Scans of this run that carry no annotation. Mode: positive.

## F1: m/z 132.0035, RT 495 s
69.070 Th, 3
69.994 Th, 2
70.013 Th, 4
72.937 Th, 100
73.065 Th, 15
75.026 Th, 31
76.026 Th, 3
77.023 Th, 2
78.999 Th, 29
79.997 Th, 17
83.997 Th, 3
87.044 Th, 13
88.004 Th, 47
89.002 Th, 17
90.063 Th, 2
90.948 Th, 8
91.054 Th, 7
95.012 Th, 3
98.961 Th, 4
105.070 Th, 10
113.964 Th, 70
114.091 Th, 3
114.965 Th, 3
115.964 Th, 86
117.959 Th, 38
127.964 Th, 3
127.979 Th, 4
129.980 Th, 3

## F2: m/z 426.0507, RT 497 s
223.977 Th, 33
237.956 Th, 5
246.992 Th, 100
265.004 Th, 2
314.994 Th, 8
316.003 Th, 10
343.997 Th, 67
344.999 Th, 3
352.729 Th, 3

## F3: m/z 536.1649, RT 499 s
73.047 Th, 4
103.039 Th, 2
107.049 Th, 3
127.040 Th, 3
149.045 Th, 14
163.075 Th, 3
195.102 Th, 100
221.085 Th, 5
271.109 Th, 2
281.051 Th, 26
299.062 Th, 16
318.747 Th, 3

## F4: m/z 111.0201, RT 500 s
55.054 Th, 4
56.965 Th, 84
61.007 Th, 72
67.054 Th, 3
69.070 Th, 18
70.013 Th, 100
70.980 Th, 4
72.937 Th, 24
74.937 Th, 4
77.999 Th, 27
78.999 Th, 58
79.018 Th, 27
79.997 Th, 15
83.049 Th, 3
83.997 Th, 9
86.007 Th, 4
86.025 Th, 3
87.004 Th, 11
88.004 Th, 65
89.002 Th, 26
91.054 Th, 3
93.070 Th, 9
95.012 Th, 9
95.049 Th, 3
97.009 Th, 4
97.953 Th, 7
98.961 Th, 14
100.957 Th, 8

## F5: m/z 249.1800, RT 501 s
114.091 Th, 3
118.077 Th, 26
133.065 Th, 3
159.080 Th, 6
160.124 Th, 6
161.096 Th, 100
162.100 Th, 6
176.119 Th, 10
187.076 Th, 3
208.944 Th, 3
231.101 Th, 3

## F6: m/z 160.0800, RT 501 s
55.934 Th, 3
56.942 Th, 8
72.937 Th, 15
74.042 Th, 8
75.026 Th, 42
92.052 Th, 35
93.036 Th, 3
95.085 Th, 3
96.961 Th, 4
97.969 Th, 28
101.060 Th, 2
113.963 Th, 100
114.964 Th, 3
117.070 Th, 4
117.959 Th, 3
118.032 Th, 67
127.979 Th, 7
128.950 Th, 4
131.974 Th, 3
133.065 Th, 14
136.042 Th, 12
141.958 Th, 12

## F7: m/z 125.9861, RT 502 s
55.054 Th, 3
56.965 Th, 6
67.054 Th, 20
67.935 Th, 16
69.033 Th, 6
69.070 Th, 4
71.049 Th, 5
77.870 Th, 3
79.054 Th, 20
81.033 Th, 15
81.070 Th, 49
82.065 Th, 5
83.049 Th, 6
84.937 Th, 5
84.960 Th, 100
85.064 Th, 7
85.945 Th, 6
89.939 Th, 4
97.064 Th, 5
107.085 Th, 7
108.961 Th, 4
109.028 Th, 6
109.064 Th, 18
109.101 Th, 37
111.020 Th, 15

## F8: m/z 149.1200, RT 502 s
59.049 Th, 52
65.038 Th, 5
73.065 Th, 100
74.068 Th, 2
80.993 Th, 2
87.044 Th, 3
89.940 Th, 10
93.033 Th, 4
96.033 Th, 4
104.009 Th, 12
105.033 Th, 8
113.964 Th, 2
121.028 Th, 37
122.019 Th, 8
130.966 Th, 14
131.049 Th, 2
132.003 Th, 27

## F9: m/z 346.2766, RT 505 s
75.026 Th, 100
89.041 Th, 2
93.036 Th, 7
117.073 Th, 14
242.229 Th, 3
286.219 Th, 61
287.222 Th, 3
304.231 Th, 23
318.245 Th, 2

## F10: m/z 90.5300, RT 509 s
56.965 Th, 100
61.007 Th, 4
65.039 Th, 13
70.012 Th, 16
70.980 Th, 3
72.081 Th, 19
72.937 Th, 3
73.047 Th, 3
79.018 Th, 5

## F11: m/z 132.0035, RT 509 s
69.994 Th, 2
70.012 Th, 2
72.937 Th, 100
73.065 Th, 22
75.026 Th, 27
78.999 Th, 43
79.997 Th, 20
83.997 Th, 3
86.060 Th, 3
87.044 Th, 10
88.004 Th, 51
89.002 Th, 25
90.948 Th, 10
91.054 Th, 3
93.037 Th, 2
98.961 Th, 7
105.070 Th, 11
113.964 Th, 83
115.964 Th, 89
117.959 Th, 42
127.979 Th, 3
129.979 Th, 3

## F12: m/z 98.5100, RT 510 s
56.965 Th, 100
61.007 Th, 38
68.994 Th, 2
70.013 Th, 44
70.980 Th, 7
71.049 Th, 13
71.940 Th, 2
72.937 Th, 34
77.999 Th, 17
78.999 Th, 6
79.018 Th, 16
79.054 Th, 13
81.070 Th, 45
87.004 Th, 11
88.004 Th, 8
90.948 Th, 11

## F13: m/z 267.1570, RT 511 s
81.070 Th, 2
98.984 Th, 18
99.044 Th, 10
101.867 Th, 2
110.870 Th, 2
131.085 Th, 5
157.065 Th, 2
159.080 Th, 10
161.095 Th, 5
177.091 Th, 14
187.075 Th, 5
195.101 Th, 19
204.077 Th, 2
249.112 Th, 44
249.139 Th, 3
267.156 Th, 100

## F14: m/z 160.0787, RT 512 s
55.934 Th, 5
56.942 Th, 8
72.937 Th, 15
74.042 Th, 7
75.026 Th, 37
92.052 Th, 30
95.085 Th, 4
96.961 Th, 4
97.101 Th, 3
97.969 Th, 24
101.059 Th, 3
113.964 Th, 100
117.070 Th, 4
117.959 Th, 4
118.032 Th, 50
127.979 Th, 6
128.951 Th, 3
133.065 Th, 16
136.042 Th, 8
141.958 Th, 11

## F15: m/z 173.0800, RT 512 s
67.054 Th, 11
83.049 Th, 4
83.930 Th, 2
85.946 Th, 6
89.940 Th, 9
92.966 Th, 3
95.085 Th, 4
97.065 Th, 3
101.060 Th, 3
104.009 Th, 16
108.961 Th, 2
109.101 Th, 15
111.044 Th, 7
112.956 Th, 7
113.940 Th, 12
113.964 Th, 10
122.019 Th, 20
126.972 Th, 4
128.950 Th, 3
130.966 Th, 30
131.930 Th, 14
131.951 Th, 7
132.003 Th, 100
134.024 Th, 4
150.014 Th, 12
154.966 Th, 3
155.070 Th, 13
173.079 Th, 39

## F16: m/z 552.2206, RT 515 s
68.938 Th, 5
87.014 Th, 5
95.986 Th, 5
167.070 Th, 14
212.857 Th, 6
212.980 Th, 6
217.086 Th, 11
219.101 Th, 9
219.176 Th, 5
249.112 Th, 100
280.255 Th, 7
345.821 Th, 7
369.132 Th, 11
371.150 Th, 10
395.120 Th, 7

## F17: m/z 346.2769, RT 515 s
73.028 Th, 2
75.026 Th, 100
93.036 Th, 7
117.073 Th, 12
186.969 Th, 2
230.212 Th, 2
242.230 Th, 3
249.112 Th, 11
250.116 Th, 2
286.219 Th, 60
287.223 Th, 5
304.229 Th, 25

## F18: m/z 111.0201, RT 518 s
56.965 Th, 100
61.007 Th, 99
67.054 Th, 4
69.070 Th, 17
70.013 Th, 98
70.980 Th, 5
72.937 Th, 21
77.020 Th, 4
77.999 Th, 29
78.999 Th, 55
79.018 Th, 40
79.997 Th, 20
82.996 Th, 4
83.997 Th, 5
86.025 Th, 4
87.004 Th, 23
88.004 Th, 72
89.002 Th, 17
90.948 Th, 3
91.054 Th, 3
93.070 Th, 10
95.012 Th, 4
95.049 Th, 3
96.010 Th, 3
97.010 Th, 9
97.953 Th, 5
98.961 Th, 13
100.957 Th, 3

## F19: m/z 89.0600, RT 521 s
56.965 Th, 40
61.028 Th, 47
70.065 Th, 85
72.044 Th, 100
72.081 Th, 44
89.059 Th, 20

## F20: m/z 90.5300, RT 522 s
56.965 Th, 100
61.007 Th, 12
65.039 Th, 18
70.012 Th, 11
70.980 Th, 4
72.081 Th, 15

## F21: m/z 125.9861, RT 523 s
56.965 Th, 5
67.054 Th, 16
67.935 Th, 22
69.033 Th, 6
69.070 Th, 3
79.054 Th, 23
81.033 Th, 7
81.070 Th, 43
83.049 Th, 8
84.937 Th, 8
84.960 Th, 100
85.065 Th, 5
85.945 Th, 9
107.086 Th, 4
108.962 Th, 13
109.028 Th, 7
109.065 Th, 16
109.101 Th, 15
111.021 Th, 7

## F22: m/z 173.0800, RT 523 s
57.070 Th, 3
67.054 Th, 10
83.049 Th, 9
83.930 Th, 3
85.945 Th, 3
89.940 Th, 11
95.085 Th, 4
101.060 Th, 2
104.008 Th, 19
109.101 Th, 17
111.044 Th, 8
112.956 Th, 3
113.940 Th, 12
113.964 Th, 7
122.019 Th, 14
125.964 Th, 2
126.972 Th, 3
128.950 Th, 3
130.966 Th, 32
131.930 Th, 15
131.951 Th, 4
132.003 Th, 100
132.081 Th, 4
148.978 Th, 2
150.014 Th, 14
154.967 Th, 3
155.070 Th, 12
173.079 Th, 34

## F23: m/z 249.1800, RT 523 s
114.091 Th, 3
117.070 Th, 3
118.078 Th, 22
129.070 Th, 4
131.085 Th, 10
133.064 Th, 3
133.101 Th, 4
143.085 Th, 4
145.064 Th, 3
150.068 Th, 3
157.064 Th, 5
159.080 Th, 21
160.124 Th, 6
161.096 Th, 100
162.100 Th, 6
171.080 Th, 4
176.119 Th, 7
187.075 Th, 17
189.091 Th, 9
199.075 Th, 3
204.078 Th, 11
208.943 Th, 3
216.078 Th, 3
221.117 Th, 6
231.102 Th, 10
249.183 Th, 2

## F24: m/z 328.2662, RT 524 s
75.026 Th, 80
77.006 Th, 3
89.041 Th, 3
93.037 Th, 5
98.984 Th, 100
117.073 Th, 11
120.985 Th, 2
136.962 Th, 2
286.220 Th, 13
304.228 Th, 3

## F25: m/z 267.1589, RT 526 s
93.069 Th, 4
95.085 Th, 3
98.984 Th, 15
101.059 Th, 3
121.101 Th, 4
129.070 Th, 3
131.086 Th, 10
143.086 Th, 3
157.065 Th, 4
159.080 Th, 28
161.096 Th, 10
167.107 Th, 6
177.091 Th, 13
187.075 Th, 20
189.091 Th, 11
189.128 Th, 4
191.107 Th, 8
195.101 Th, 15
204.078 Th, 10
209.117 Th, 41
213.128 Th, 2
219.102 Th, 4
221.117 Th, 3
231.102 Th, 11
249.112 Th, 100
249.148 Th, 7
250.115 Th, 12
267.157 Th, 7

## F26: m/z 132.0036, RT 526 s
56.965 Th, 3
60.044 Th, 3
70.012 Th, 7
72.937 Th, 83
73.065 Th, 16
75.026 Th, 22
78.999 Th, 37
79.997 Th, 22
83.996 Th, 7
86.006 Th, 2
87.005 Th, 2
87.044 Th, 16
88.004 Th, 54
89.002 Th, 31
90.947 Th, 4
91.008 Th, 2
91.054 Th, 4
95.012 Th, 4
97.009 Th, 4
98.961 Th, 8
100.956 Th, 3
105.070 Th, 8
113.964 Th, 63
114.966 Th, 3
115.964 Th, 100
117.959 Th, 50
127.964 Th, 3
127.979 Th, 3

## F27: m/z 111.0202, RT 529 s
55.054 Th, 3
56.965 Th, 79
61.007 Th, 66
67.054 Th, 2
69.070 Th, 16
70.013 Th, 100
70.942 Th, 2
72.937 Th, 21
77.020 Th, 3
77.999 Th, 18
78.999 Th, 33
79.018 Th, 43
79.996 Th, 13
83.049 Th, 3
83.997 Th, 9
86.007 Th, 2
86.026 Th, 3
87.004 Th, 15
88.004 Th, 84
89.002 Th, 34
90.948 Th, 4
91.054 Th, 4
93.070 Th, 4
94.011 Th, 3
95.012 Th, 8
97.010 Th, 3
97.953 Th, 3
98.961 Th, 12

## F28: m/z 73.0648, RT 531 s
70.475 Th, 11
73.065 Th, 100

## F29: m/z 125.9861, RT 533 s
55.055 Th, 5
56.965 Th, 6
57.070 Th, 4
63.958 Th, 4
67.054 Th, 20
67.935 Th, 23
69.070 Th, 6
71.049 Th, 8
79.054 Th, 29
81.033 Th, 6
81.070 Th, 67
83.049 Th, 18
84.938 Th, 8
84.960 Th, 100
85.065 Th, 9
85.945 Th, 6
99.080 Th, 5
107.085 Th, 9
108.962 Th, 8
109.028 Th, 10
109.065 Th, 25
109.101 Th, 24
111.021 Th, 9

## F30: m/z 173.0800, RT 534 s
57.070 Th, 2
58.065 Th, 3
59.049 Th, 2
67.054 Th, 7
83.049 Th, 3
89.940 Th, 8
93.070 Th, 2
95.085 Th, 7
101.060 Th, 2
104.009 Th, 16
109.101 Th, 15
111.044 Th, 6
112.956 Th, 6
113.940 Th, 7
113.964 Th, 6
122.019 Th, 17
126.972 Th, 3
127.075 Th, 2
130.967 Th, 27
131.930 Th, 7
131.951 Th, 2
132.004 Th, 100
132.080 Th, 4
133.007 Th, 3
150.014 Th, 11
155.070 Th, 9
173.079 Th, 31

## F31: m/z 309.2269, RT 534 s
50.026 Th, 5
59.049 Th, 18
181.050 Th, 100
253.203 Th, 7

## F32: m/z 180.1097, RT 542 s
55.945 Th, 10
56.965 Th, 29
70.942 Th, 9
79.054 Th, 7
81.033 Th, 9
89.059 Th, 12
95.085 Th, 8
95.973 Th, 29
96.972 Th, 71
97.065 Th, 8
98.961 Th, 35
105.033 Th, 31
108.961 Th, 11
111.968 Th, 100
112.967 Th, 45
121.101 Th, 19
123.080 Th, 28
125.984 Th, 9
126.972 Th, 21
135.117 Th, 11
139.963 Th, 34
139.988 Th, 11
140.951 Th, 47
140.962 Th, 51
153.055 Th, 11
163.112 Th, 10
163.941 Th, 7
171.066 Th, 10

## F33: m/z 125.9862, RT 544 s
55.018 Th, 4
55.054 Th, 7
56.965 Th, 9
67.054 Th, 7
67.935 Th, 23
71.049 Th, 8
73.878 Th, 5
78.024 Th, 5
79.054 Th, 32
81.033 Th, 10
81.070 Th, 61
83.049 Th, 11
84.938 Th, 8
84.960 Th, 100
85.065 Th, 9
85.945 Th, 7
105.908 Th, 5
107.086 Th, 20
108.961 Th, 9
109.028 Th, 13
109.065 Th, 32
109.101 Th, 23
111.021 Th, 21

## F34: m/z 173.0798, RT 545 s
59.049 Th, 2
67.054 Th, 10
80.993 Th, 3
81.070 Th, 2
83.049 Th, 4
89.071 Th, 2
89.940 Th, 6
90.075 Th, 2
95.085 Th, 4
101.060 Th, 2
104.009 Th, 22
109.101 Th, 19
111.044 Th, 4
112.956 Th, 4
113.940 Th, 7
113.964 Th, 9
119.086 Th, 2
122.019 Th, 19
126.972 Th, 2
130.966 Th, 25
131.930 Th, 11
132.004 Th, 100
132.081 Th, 2
137.097 Th, 2
148.976 Th, 2
150.014 Th, 12
155.070 Th, 8
173.079 Th, 30

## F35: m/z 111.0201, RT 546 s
56.965 Th, 88
61.007 Th, 78
69.070 Th, 21
70.013 Th, 100
70.942 Th, 4
70.980 Th, 3
72.937 Th, 27
77.020 Th, 9
77.999 Th, 27
78.999 Th, 49
79.018 Th, 41
79.996 Th, 16
82.996 Th, 6
83.049 Th, 3
83.997 Th, 3
86.007 Th, 4
86.026 Th, 4
87.004 Th, 24
88.004 Th, 72
89.002 Th, 25
90.947 Th, 10
91.054 Th, 4
93.070 Th, 10
95.012 Th, 4
96.010 Th, 3
97.010 Th, 3
97.954 Th, 5
98.961 Th, 12

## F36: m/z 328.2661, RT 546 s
75.026 Th, 85
98.984 Th, 100
117.073 Th, 8
119.087 Th, 3
137.060 Th, 4
157.084 Th, 13
246.862 Th, 6
286.220 Th, 6

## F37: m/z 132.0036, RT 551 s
56.965 Th, 2
61.007 Th, 2
69.994 Th, 3
72.937 Th, 57
73.065 Th, 16
75.026 Th, 20
78.999 Th, 38
79.997 Th, 21
83.997 Th, 9
86.007 Th, 2
86.060 Th, 2
87.044 Th, 9
88.004 Th, 52
89.002 Th, 31
90.948 Th, 3
91.054 Th, 6
98.961 Th, 9
100.957 Th, 2
105.070 Th, 6
113.964 Th, 45
115.964 Th, 100
117.959 Th, 47
127.964 Th, 3
129.980 Th, 3

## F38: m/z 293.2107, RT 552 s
81.070 Th, 2
93.070 Th, 2
101.060 Th, 3
111.008 Th, 4
115.039 Th, 27
129.018 Th, 20
156.102 Th, 2
157.049 Th, 100
201.005 Th, 2
217.981 Th, 2

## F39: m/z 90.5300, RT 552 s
56.965 Th, 100
61.007 Th, 5
65.039 Th, 21
70.012 Th, 8
72.081 Th, 33
79.018 Th, 4

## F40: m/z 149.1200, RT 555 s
59.049 Th, 54
65.038 Th, 5
73.065 Th, 100
74.068 Th, 4
82.017 Th, 4
87.044 Th, 3
93.033 Th, 3
96.033 Th, 10
104.008 Th, 7
105.032 Th, 6
105.039 Th, 4
121.028 Th, 29
122.019 Th, 5
130.966 Th, 3
131.049 Th, 2
132.003 Th, 15
145.017 Th, 3

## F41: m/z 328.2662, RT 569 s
75.026 Th, 71
93.036 Th, 7
98.984 Th, 100
115.033 Th, 3
117.073 Th, 6
133.065 Th, 3
137.060 Th, 17
156.978 Th, 4
160.990 Th, 8
163.075 Th, 4
237.090 Th, 6
246.033 Th, 5
247.028 Th, 5
265.037 Th, 4
286.220 Th, 7
304.229 Th, 5

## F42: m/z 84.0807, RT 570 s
55.055 Th, 29
84.081 Th, 100

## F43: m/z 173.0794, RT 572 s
59.049 Th, 3
67.054 Th, 20
71.049 Th, 3
81.070 Th, 3
83.049 Th, 5
89.940 Th, 10
93.070 Th, 2
95.085 Th, 4
97.064 Th, 2
101.060 Th, 3
104.008 Th, 19
109.101 Th, 36
110.104 Th, 3
111.044 Th, 9
113.964 Th, 10
122.019 Th, 19
127.076 Th, 2
130.966 Th, 22
131.930 Th, 8
132.003 Th, 100
132.080 Th, 4
133.007 Th, 3
136.034 Th, 2
137.096 Th, 3
150.014 Th, 20
155.070 Th, 14
155.106 Th, 2
173.079 Th, 52

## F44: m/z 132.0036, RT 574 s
56.965 Th, 2
61.007 Th, 2
72.937 Th, 17
73.065 Th, 11
75.026 Th, 11
78.999 Th, 50
79.997 Th, 23
83.997 Th, 3
84.994 Th, 2
87.044 Th, 7
88.004 Th, 59
89.002 Th, 29
91.008 Th, 2
91.054 Th, 3
95.012 Th, 6
97.009 Th, 2
97.953 Th, 2
98.007 Th, 2
98.961 Th, 9
100.956 Th, 3
105.070 Th, 7
113.963 Th, 20
115.964 Th, 100
117.959 Th, 52
127.964 Th, 3
129.979 Th, 3

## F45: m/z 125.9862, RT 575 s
55.055 Th, 7
67.054 Th, 6
67.935 Th, 9
69.923 Th, 4
79.054 Th, 11
81.070 Th, 69
83.049 Th, 100
84.960 Th, 38
85.065 Th, 6
93.870 Th, 4
107.086 Th, 11
109.065 Th, 22
109.075 Th, 4
109.101 Th, 25
111.020 Th, 23

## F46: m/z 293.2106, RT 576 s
101.060 Th, 5
105.018 Th, 3
105.070 Th, 2
107.086 Th, 3
111.007 Th, 3
115.039 Th, 25
129.018 Th, 21
136.841 Th, 2
139.003 Th, 3
157.049 Th, 100
177.227 Th, 2
189.130 Th, 2
255.272 Th, 2

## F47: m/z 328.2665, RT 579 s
75.026 Th, 76
98.984 Th, 100
117.073 Th, 6
123.924 Th, 3
124.976 Th, 3
211.075 Th, 53
253.087 Th, 7
277.123 Th, 4
286.218 Th, 4

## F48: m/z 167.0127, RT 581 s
59.049 Th, 13
73.065 Th, 33
74.068 Th, 3
84.937 Th, 3
84.960 Th, 100
85.945 Th, 3
89.060 Th, 3
107.086 Th, 3
108.961 Th, 7
111.020 Th, 15
121.101 Th, 3
124.956 Th, 12
125.964 Th, 8
125.986 Th, 3
126.955 Th, 3
126.972 Th, 11
142.967 Th, 12
143.967 Th, 3
149.023 Th, 4
149.096 Th, 4

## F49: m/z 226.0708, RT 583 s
57.070 Th, 3
71.085 Th, 5
85.101 Th, 3
98.961 Th, 9
99.969 Th, 31
113.964 Th, 5
114.956 Th, 9
115.964 Th, 6
117.980 Th, 21
127.975 Th, 2
139.988 Th, 7
143.959 Th, 25
161.969 Th, 2
180.066 Th, 2
186.221 Th, 100
208.060 Th, 15
226.071 Th, 58

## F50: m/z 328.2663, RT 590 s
62.903 Th, 3
67.054 Th, 3
73.065 Th, 4
75.026 Th, 100
93.036 Th, 6
93.070 Th, 4
98.984 Th, 94
109.101 Th, 5
117.073 Th, 7
118.880 Th, 4
188.829 Th, 3
241.074 Th, 4
286.221 Th, 13

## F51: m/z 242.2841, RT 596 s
57.070 Th, 2
95.086 Th, 4
97.969 Th, 4
115.979 Th, 3
122.104 Th, 3
133.101 Th, 3
135.861 Th, 3
141.959 Th, 15
160.951 Th, 3
160.990 Th, 4
161.012 Th, 4
200.201 Th, 13
201.103 Th, 3
242.284 Th, 100

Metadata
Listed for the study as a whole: Bacteria, Fungi
Acquired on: Q Exactive Plus
Material: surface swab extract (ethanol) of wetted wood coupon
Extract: ethanol swab extract
Method: reverse phase LC-MS/MS, Q Exactive Plus
Title: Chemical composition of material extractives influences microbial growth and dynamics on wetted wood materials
